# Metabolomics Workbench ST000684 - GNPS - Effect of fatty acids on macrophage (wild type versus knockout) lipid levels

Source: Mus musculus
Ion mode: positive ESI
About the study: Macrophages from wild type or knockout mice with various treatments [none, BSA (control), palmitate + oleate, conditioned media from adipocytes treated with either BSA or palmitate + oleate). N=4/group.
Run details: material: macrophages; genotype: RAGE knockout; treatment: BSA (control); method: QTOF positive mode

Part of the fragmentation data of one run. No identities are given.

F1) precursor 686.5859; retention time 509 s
MZ = { 149.022,167.033,205.085,261.150,279.159,391.284,408.296,651.585,669.487,686.585 };
relInt = { 16,3,4,2,15,44,2,3,1,100 };

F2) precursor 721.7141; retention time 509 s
MZ = { 59.063,74.098,88.111,184.073,264.266,321.218,405.331,580.533,604.596,606.552,607.574,622.596,630.620,630.670,648.625,661.506,662.506,663.640,703.656,704.506,705.486,721.713 };
relInt = { 15,7,4,9,10,3,5,22,9,45,4,5,47,3,29,6,7,3,3,3,4,100 };

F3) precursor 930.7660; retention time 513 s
MZ = { 184.072,601.517,613.480,615.495,848.698,870.675,871.619,872.712,895.734,930.753 };
relInt = { 7,3,4,3,5,6,5,100,5,90 };

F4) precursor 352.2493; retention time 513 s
MZ = { 74.098,86.096,352.246 };
relInt = { 100,5,42 };

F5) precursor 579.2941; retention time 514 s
MZ = { 301.141,579.294 };
relInt = { 100,16 };

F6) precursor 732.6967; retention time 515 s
MZ = { 59.064,101.106,184.073,368.322,496.325,591.526,591.577,631.606,631.627,633.647,645.626,647.611,647.638,656.605,656.653,672.622,674.618,674.632,674.652,715.541,715.698,732.698 };
relInt = { 6,2,22,2,1,2,2,2,3,2,4,1,1,2,1,2,1,2,3,3,1,100 };

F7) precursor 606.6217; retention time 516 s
MZ = { 266.285,284.290,340.355,571.453,588.603,589.584,606.618 };
relInt = { 18,2,7,1,22,1,100 };

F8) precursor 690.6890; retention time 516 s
MZ = { 59.062,184.075,301.136,413.264,549.494,575.503,632.641,673.576,688.434 };
relInt = { 41,6,13,57,6,100,11,5,6 };

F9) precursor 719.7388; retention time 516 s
MZ = { 88.112,184.070,578.535,600.633,603.528,604.537,605.540,618.604,621.467,621.503,632.623,632.660,633.634,646.527,651.636,701.691,702.521,702.550,719.734 };
relInt = { 34,5,14,4,3,80,7,7,4,3,14,3,3,4,3,3,5,3,100 };

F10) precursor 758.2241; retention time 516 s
MZ = { 147.063,184.073,207.030,221.082,267.002,281.051,295.100,326.970,341.016,355.070,415.036,429.092,503.110,519.142,563.074,741.188,755.832,756.132,758.220 };
relInt = { 2,2,1,3,1,15,1,1,6,4,4,8,10,1,1,1,1,1,100 };

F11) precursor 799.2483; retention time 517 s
MZ = { 59.063,59.091,132.142,149.023,150.028,167.035,184.061,184.074,262.150,391.287,392.287,408.304,614.540,726.521,739.472,764.564,781.686,790.539,799.245 };
relInt = { 6,1,2,5,2,2,1,4,1,23,22,3,5,2,11,1,8,1,100 };

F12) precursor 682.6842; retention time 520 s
MZ = { 59.062,265.267,496.266,497.277,553.316,553.352,567.502,567.553,601.600,609.395,609.425,619.624,633.598,637.636,647.589,647.636,664.442,664.595,664.635,665.460,665.591,665.643 };
relInt = { 7,4,6,12,5,5,4,24,5,17,4,27,4,8,9,3,5,4,8,100,3,4 };

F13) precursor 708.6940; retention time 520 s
MZ = { 59.063,88.112,184.074,430.255,523.470,551.517,593.511,593.563,593.589,607.383,645.639,655.625,659.651,663.456,663.663,673.441,673.576,673.661,691.490,691.544,691.675,708.699 };
relInt = { 6,3,3,3,2,3,3,11,4,3,2,2,2,6,2,2,3,2,12,2,2,100 };

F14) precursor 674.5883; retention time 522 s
MZ = { 240.270,295.226,323.176,326.302,389.300,391.324,417.338,576.513,601.589,639.580,656.629,657.532,657.586,674.593 };
relInt = { 3,1,1,1,1,2,33,3,1,3,10,2,7,100 };

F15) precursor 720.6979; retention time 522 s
MZ = { 59.063,184.074,313.143,341.305,342.309,343.305,391.286,418.327,419.340,579.534,603.539,605.547,606.560,619.607,644.645,685.586,703.485,703.524,703.613,718.303,720.693 };
relInt = { 6,12,3,6,3,3,3,3,4,21,3,73,2,4,2,4,3,7,24,4,100 };

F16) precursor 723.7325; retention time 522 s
MZ = { 88.113,551.327,580.365,600.608,608.544,618.614,625.518,636.633,663.449,663.489,706.502,721.252,723.727 };
relInt = { 21,4,5,2,3,17,6,7,13,3,61,3,100 };

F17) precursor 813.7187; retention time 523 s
MZ = { 184.073,207.996,264.269,265.276,341.299,512.422,530.431,540.450,558.460,606.552,627.532,628.538,629.554,633.637,763.526,795.687,796.689 };
relInt = { 52,7,7,5,4,15,53,13,46,3,5,74,14,21,3,59,100 };

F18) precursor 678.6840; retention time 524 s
MZ = { 59.063,264.270,292.301,310.314,417.334,418.338,419.345,420.353,421.361,563.514,580.539,642.647,643.604,660.664,661.455,661.506,661.602,678.677 };
relInt = { 5,11,15,2,4,9,10,3,4,39,19,4,22,71,11,6,48,100 };

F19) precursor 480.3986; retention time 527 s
MZ = { 88.113,89.117,90.089,90.119,167.996,339.278,343.193,462.251,480.395 };
relInt = { 62,22,5,3,10,18,18,8,100 };

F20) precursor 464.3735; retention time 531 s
MZ = { 57.071,74.098,88.114,102.131,113.059,171.136,186.164,343.008,377.244,429.303,447.104,459.361,464.371 };
relInt = { 4,54,10,3,2,7,2,4,5,4,5,3,100 };

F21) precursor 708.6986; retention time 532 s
MZ = { 59.063,264.267,614.622,632.635,650.646,706.440,708.695 };
relInt = { 31,3,1,14,3,2,100 };

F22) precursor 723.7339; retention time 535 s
MZ = { 74.099,88.113,264.269,603.551,607.382,608.570,614.617,614.644,625.525,632.634,635.657,636.671,650.651,663.432,663.464,706.466,706.506,723.734 };
relInt = { 9,4,7,1,2,3,2,3,4,40,1,1,14,2,7,2,17,100 };

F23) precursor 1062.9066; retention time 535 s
MZ = { 413.264,672.626,1062.910 };
relInt = { 11,100,75 };

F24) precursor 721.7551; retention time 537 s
MZ = { 59.063,88.113,184.073,339.290,340.291,397.277,421.366,422.372,451.216,580.538,606.553,616.637,634.651,686.618,704.635,705.512,721.752 };
relInt = { 2,24,1,2,2,9,2,2,2,3,10,1,12,10,3,1,100 };

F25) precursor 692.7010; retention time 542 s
MZ = { 59.063,301.142,302.145,413.268,414.269,577.520,675.497,692.701 };
relInt = { 4,8,5,17,26,100,5,54 };

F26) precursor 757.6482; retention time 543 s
MZ = { 59.063,184.071,281.051,367.245,503.115,552.505,574.487,599.528,603.551,613.888,613.911,625.515,656.624,659.561,675.642,684.634,698.482,699.589,722.668,739.600,739.655,757.648 };
relInt = { 4,2,1,1,1,1,1,1,2,1,1,1,1,1,10,1,2,1,1,1,1,100 };

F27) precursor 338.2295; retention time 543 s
MZ = { 59.063,60.065,60.083,88.114,149.024,198.185,205.080,264.179,279.166,280.090,296.203,303.306,321.317 };
relInt = { 100,17,24,5,9,4,3,5,4,9,4,4,16 };

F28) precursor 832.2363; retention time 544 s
MZ = { 147.064,184.073,207.031,221.085,267.001,281.049,341.015,355.069,415.036,429.093,489.057,503.103,577.125,649.515,691.660,745.482,772.403,773.514,814.793,815.663,815.776,832.241 };
relInt = { 1,2,1,3,1,7,2,20,3,3,1,3,1,1,13,1,1,1,3,1,1,100 };

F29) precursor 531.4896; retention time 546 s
MZ = { 57.072,81.073,105.006,123.117,458.397,494.931,494.950,514.388,531.491 };
relInt = { 1,2,1,5,2,1,6,1,100 };

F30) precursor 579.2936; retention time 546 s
MZ = { 301.141,579.291 };
relInt = { 100,19 };

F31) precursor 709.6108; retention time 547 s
MZ = { 59.062,88.113,264.275,268.303,438.397,450.398,551.504,594.517,594.541,611.516,611.528,622.650,646.656,664.448,664.662,674.606,674.635,691.615,692.485,692.629,692.719,709.609 };
relInt = { 3,16,1,2,1,1,15,4,1,2,1,3,4,1,4,1,3,3,1,2,2,100 };

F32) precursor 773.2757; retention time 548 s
MZ = { 184.073,221.080,295.099,369.106,370.129,413.264,495.259,612.879,612.896,613.898,653.560,675.549,695.304,713.422,713.448,713.477,730.499,738.660,755.728,756.551,756.675,773.278 };
relInt = { 32,16,26,15,14,50,16,33,16,30,24,50,19,63,41,29,21,40,21,34,30,100 };

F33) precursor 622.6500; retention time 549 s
MZ = { 88.115,254.281,264.266,268.300,286.310,311.287,311.302,338.342,354.371,524.477,573.537,587.616,604.636,605.617,622.641 };
relInt = { 1,1,1,11,2,1,1,1,4,1,1,1,20,9,100 };

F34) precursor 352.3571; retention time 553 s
MZ = { 74.098,86.098,149.026,269.161,279.094,352.357 };
relInt = { 38,1,1,1,3,100 };

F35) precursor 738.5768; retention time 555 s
MZ = { 59.064,80.948,102.128,311.231,433.280,580.542,623.501,636.665,637.667,679.667,680.622,685.561,685.679,703.581,703.612,703.695,720.542,721.487,721.540,721.619,721.701,738.579 };
relInt = { 2,2,4,1,2,3,10,3,8,2,22,2,1,7,1,2,1,3,1,1,1,100 };

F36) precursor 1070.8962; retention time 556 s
MZ = { 413.266,663.458,680.620,1034.940,1070.888 };
relInt = { 60,3,63,5,100 };

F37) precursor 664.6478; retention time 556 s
MZ = { 421.369,422.375,495.272,496.267,549.486,551.322,552.330,608.392,629.537,646.628,646.682,647.665,662.519,664.648 };
relInt = { 1,1,1,2,11,1,2,3,2,4,1,1,1,100 };

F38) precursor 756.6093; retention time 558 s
MZ = { 184.076,337.241,366.147,389.311,397.287,416.327,551.497,573.480,636.522,641.574,674.626,696.586,697.477,697.504,721.644,721.673,738.485,738.704,739.565,739.629,739.661,739.691 };
relInt = { 6,62,5,6,8,5,5,7,9,4,6,100,20,6,4,7,5,4,4,4,7,4 };

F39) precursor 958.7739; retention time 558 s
MZ = { 301.141,663.458,680.622 };
relInt = { 23,6,100 };

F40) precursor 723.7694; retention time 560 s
MZ = { 88.113,313.273,314.275,424.383,426.396,449.397,450.402,452.421,551.327,603.536,607.389,608.565,618.649,625.516,636.665,660.662,663.450,674.655,688.631,706.497,706.670,723.766 };
relInt = { 26,2,2,1,1,2,2,1,1,1,2,2,1,4,10,1,6,1,15,2,1,100 };

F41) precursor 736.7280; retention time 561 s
MZ = { 59.063,88.112,179.000,184.072,431.282,433.267,551.503,637.664,660.655,678.685,683.565,701.574,701.699,702.577,718.597,718.708,719.588,719.701,736.728 };
relInt = { 6,2,12,4,22,2,6,2,2,4,8,57,2,2,2,4,9,3,100 };

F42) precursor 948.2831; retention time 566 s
MZ = { 59.062,154.097,311.296,603.542,763.676,817.604,817.647,818.608,818.631,888.458,888.575,888.634,913.713,913.784,918.504,931.836,948.289 };
relInt = { 4,1,1,1,1,4,1,1,2,1,1,1,1,1,1,1,100 };

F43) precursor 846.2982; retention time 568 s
MZ = { 184.074,221.083,295.108,369.120,473.325,474.341,661.614,743.593,743.662,744.624,759.577,786.673,788.606,796.630,802.575,811.725,811.812,812.663,817.612,828.723,829.484,846.300 };
relInt = { 8,8,9,6,4,6,100,7,5,5,5,12,9,35,4,5,5,6,18,8,5,57 };

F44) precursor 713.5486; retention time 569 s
MZ = { 149.138,197.081,411.345,412.361,439.375,440.388,457.190,457.210,467.402,468.407,468.427,495.435,496.436,496.456,524.472,552.508,580.538,640.598,681.515,695.544,711.289,713.552 };
relInt = { 1,16,2,3,4,7,1,1,2,2,1,3,3,2,1,5,3,2,2,2,2,100 };

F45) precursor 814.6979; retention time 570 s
MZ = { 135.116,149.132,177.164,197.081,198.084,199.086,203.179,237.113,238.118,601.568,629.550,715.567,765.614,779.625,796.646,797.639 };
relInt = { 4,5,3,80,32,9,3,5,3,3,9,5,5,14,4,100 };

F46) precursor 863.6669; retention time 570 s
MZ = { 69.046,207.996,549.491,550.491,564.468,577.532,578.512,578.543,589.486,590.488,591.503,592.489,592.513,656.577,678.565,786.681,803.557,828.835,845.727,846.694,846.727,863.669 };
relInt = { 8,1,1,2,2,2,1,1,2,5,1,2,1,1,1,2,1,1,1,1,4,100 };

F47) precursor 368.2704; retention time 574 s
MZ = { 88.113,89.117,90.117,199.965,266.984,323.320,351.233,368.270 };
relInt = { 100,47,5,3,5,5,4,48 };

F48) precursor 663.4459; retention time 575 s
MZ = { 303.141,369.349,383.131,407.344,439.202,495.269,551.331,565.511,565.544,576.410,607.392,645.657,645.696,646.658,661.520,663.453 };
relInt = { 1,3,2,2,6,22,23,3,2,1,30,7,2,2,2,100 };

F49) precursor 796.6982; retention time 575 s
MZ = { 173.130,184.073,197.081,198.088,477.433,523.475,551.504,655.548,655.578,681.563,683.672,697.701,714.548,731.329,736.468,745.529,747.488,761.669,763.542,778.625,779.560,779.671 };
relInt = { 5,13,31,6,8,100,48,43,40,5,5,5,6,5,26,8,5,9,8,8,15,33 };

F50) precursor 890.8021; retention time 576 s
MZ = { 279.234,339.288,449.360,477.395,493.396,551.502,573.488,575.500,577.518,589.478,591.498,593.513,601.516,603.531,617.513,619.527,830.576,855.741,873.755,874.741 };
relInt = { 3,3,3,6,7,7,23,52,45,11,91,6,19,24,86,20,3,21,100,5 };

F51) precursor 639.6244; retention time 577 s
MZ = { 313.275,369.345,383.339,397.368,524.478,621.620,622.622,639.623 };
relInt = { 19,3,5,42,100,96,8,49 };

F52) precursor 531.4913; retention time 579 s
MZ = { 123.117,494.942,495.449,529.789,531.489 };
relInt = { 4,3,1,1,100 };

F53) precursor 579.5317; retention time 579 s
MZ = { 301.141,579.531 };
relInt = { 100,21 };

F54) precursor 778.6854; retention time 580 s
MZ = { 221.047,237.044,461.296,473.330,479.408,493.424,505.427,507.439,519.442,521.457,522.520,523.470,533.458,535.472,547.473,561.493,713.575,725.609,743.620,760.754,761.637,778.682 };
relInt = { 8,1,3,13,2,2,1,22,5,8,1,3,4,9,4,1,2,5,43,2,6,100 };

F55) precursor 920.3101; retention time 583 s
MZ = { 197.080,207.031,221.084,281.052,295.104,369.125,601.523,603.534,605.532,605.558,614.900,615.899,629.551,735.634,838.691,860.403,860.604,885.793,902.746,903.290,903.790,920.315 };
relInt = { 4,3,11,4,10,11,7,5,2,3,2,2,2,3,1,1,7,15,4,2,2,100 };

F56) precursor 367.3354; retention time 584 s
MZ = { 88.113,89.116,367.337 };
relInt = { 100,33,9 };

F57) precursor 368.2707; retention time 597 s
MZ = { 88.113,89.116,90.118,102.126,323.315,368.270 };
relInt = { 100,49,7,3,6,49 };

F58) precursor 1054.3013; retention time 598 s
MZ = { 184.072,207.031,221.083,281.050,295.102,341.012,341.028,355.069,356.077,369.123,400.982,415.041,429.089,503.102,577.126,799.193,1021.242,1037.249,1037.285,1054.298 };
relInt = { 2,1,3,5,2,1,1,12,1,1,1,2,6,5,3,1,1,1,1,100 };

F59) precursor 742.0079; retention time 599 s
MZ = { 341.305,576.848,577.850,627.535,659.933,706.676,725.500,725.528,742.011 };
relInt = { 1,1,28,6,11,2,1,1,100 };

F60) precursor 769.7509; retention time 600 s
MZ = { 495.440,496.444,509.456,510.459,523.472,524.476,551.505,552.506,628.535 };
relInt = { 41,75,4,8,45,100,7,20,5 };
